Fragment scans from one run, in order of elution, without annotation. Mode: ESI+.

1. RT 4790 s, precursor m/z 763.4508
80.948;50
90.977;192
120.966;58
158.964;134
164.008;71
198.974;999
216.923;80
216.984;103
218.919;117
226.951;269
299.196;47
435.187;150
487.242;76
509.226;66
621.489;43
622.489;45
763.445;254

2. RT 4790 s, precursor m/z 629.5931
80.948;207
90.977;579
158.964;281
216.923;171
226.951;319
230.940;41
232.908;47
240.232;825
241.236;43
268.263;999
269.267;51
301.141;171
301.284;318
329.316;257

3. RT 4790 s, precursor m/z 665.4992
80.948;57
90.977;204
130.003;218
148.013;999
158.964;101
198.957;156
216.923;74
226.951;168
530.667;43
540.475;586
541.478;95
548.675;146
549.675;47
558.485;731
559.490;107
562.690;47

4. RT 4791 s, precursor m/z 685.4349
62.982;27
80.948;109
82.946;62
90.977;252
158.964;178
198.957;13
208.892;25
216.923;243
218.919;197
226.952;266
247.845;12
259.254;12
611.537;13
685.435;999

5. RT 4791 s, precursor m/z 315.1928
51.941;44
62.982;68
84.081;47
102.948;68
116.964;55
144.995;56
163.005;82
254.212;999
254.248;498
255.156;63
255.215;78
255.252;41
268.262;43
269.267;361
270.242;83
270.270;54

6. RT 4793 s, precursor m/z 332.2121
98.985;32
131.987;12
268.264;32
269.267;77
270.270;288
271.272;29
322.902;23
332.212;999

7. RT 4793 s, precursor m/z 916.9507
80.948;197
90.977;595
158.964;359
216.922;284
226.951;852
319.833;204
337.843;296
351.861;196
364.742;176
364.867;124
367.855;120
381.870;578
395.886;999
409.901;766
413.897;172
427.913;148
440.793;187
454.808;211
456.790;121
468.825;143
498.835;173
512.851;205

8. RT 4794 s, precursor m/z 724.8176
90.977;375
158.964;199
226.952;234
454.722;484
468.738;935
482.754;999
484.735;131
490.763;134
502.744;138
504.778;284
519.761;202
526.706;147
542.702;142
544.788;179
548.674;168
549.812;192
556.718;244
562.692;329
576.706;400
577.690;133
578.685;138
590.723;210

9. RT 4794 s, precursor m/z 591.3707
52.908;9
66.888;61
80.948;55
90.977;132
158.964;52
166.948;8
188.929;9
196.204;10
216.923;30
226.951;41
312.976;10
387.012;17
397.904;11
469.701;9
545.365;57
591.371;999

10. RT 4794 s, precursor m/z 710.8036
62.982;111
69.070;47
80.948;401
82.945;218
90.977;999
120.966;359
130.984;56
158.964;618
164.008;272
185.118;51
216.922;461
218.920;100
226.951;758
371.164;90
397.887;64
439.915;83
528.691;57
547.470;208
562.691;222
569.457;98
576.708;199
702.780;77

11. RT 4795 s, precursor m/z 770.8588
66.957;85
80.948;62
90.977;227
158.964;185
216.923;123
226.952;639
307.134;98
443.128;57
454.722;77
468.738;391
480.761;103
481.757;103
482.754;999
483.755;127
495.773;73
496.770;711
497.767;85
498.750;103
510.787;72
516.760;109
558.805;95
572.822;174

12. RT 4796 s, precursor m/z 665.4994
80.948;53
90.977;149
130.003;220
148.013;999
158.964;124
198.957;136
216.922;75
226.951;160
530.665;46
540.475;587
541.479;69
548.677;120
549.674;46
558.485;773
559.488;95
562.692;60

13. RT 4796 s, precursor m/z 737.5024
62.982;13
80.948;54
82.945;15
90.977;163
158.964;80
198.974;43
216.923;47
226.951;118
237.206;10
274.278;11
327.094;9
328.778;8
630.085;10
737.502;999

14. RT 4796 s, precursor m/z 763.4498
80.948;53
90.977;177
120.967;69
158.964;121
164.008;63
176.993;53
198.974;999
216.923;79
216.985;78
218.919;126
226.951;273
299.195;54
435.188;133
487.241;62
509.224;65
621.483;46
763.443;246

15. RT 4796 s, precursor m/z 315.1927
62.983;74
84.081;46
102.949;87
116.964;52
163.006;79
197.920;49
254.212;999
254.248;507
255.157;64
255.215;60
255.251;48
268.264;50
269.267;407
270.243;76
270.270;62

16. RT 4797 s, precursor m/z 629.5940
80.948;227
82.945;55
90.977;579
158.964;326
216.923;201
218.920;49
226.951;322
230.938;41
240.232;850
241.235;55
268.263;999
268.290;47
269.266;56
301.139;190
301.285;282
329.316;297

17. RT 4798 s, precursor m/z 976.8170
80.948;268
90.977;909
158.964;649
198.974;63
216.923;380
218.920;235
226.951;999
266.982;118
418.112;64
545.266;113
545.766;412
546.266;352
546.769;529
547.265;441
547.764;287
548.260;70
631.283;84
631.780;517
632.281;794
632.776;792
633.277;610
633.778;349

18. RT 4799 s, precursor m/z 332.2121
85.946;12
98.985;25
132.959;12
268.264;30
269.267;80
270.270;275
271.272;32
322.902;25
332.212;999

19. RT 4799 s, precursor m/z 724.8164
90.977;378
158.964;193
226.951;246
440.707;132
454.722;495
468.738;999
482.754;998
484.736;161
502.741;177
504.777;298
518.791;141
519.764;184
542.704;164
544.790;163
548.679;148
549.812;155
556.718;151
562.692;305
576.707;326
578.686;137
590.726;207
592.703;133

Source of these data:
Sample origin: Vulcanidas insolatus
Instrument: Q Exactive
Preparation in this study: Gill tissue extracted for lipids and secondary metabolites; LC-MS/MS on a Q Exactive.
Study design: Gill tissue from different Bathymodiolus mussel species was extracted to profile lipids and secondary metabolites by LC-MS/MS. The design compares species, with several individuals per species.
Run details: material: gill tissue
Dataset: Bathymodiolus comp
Tags: metabolomics
MassIVE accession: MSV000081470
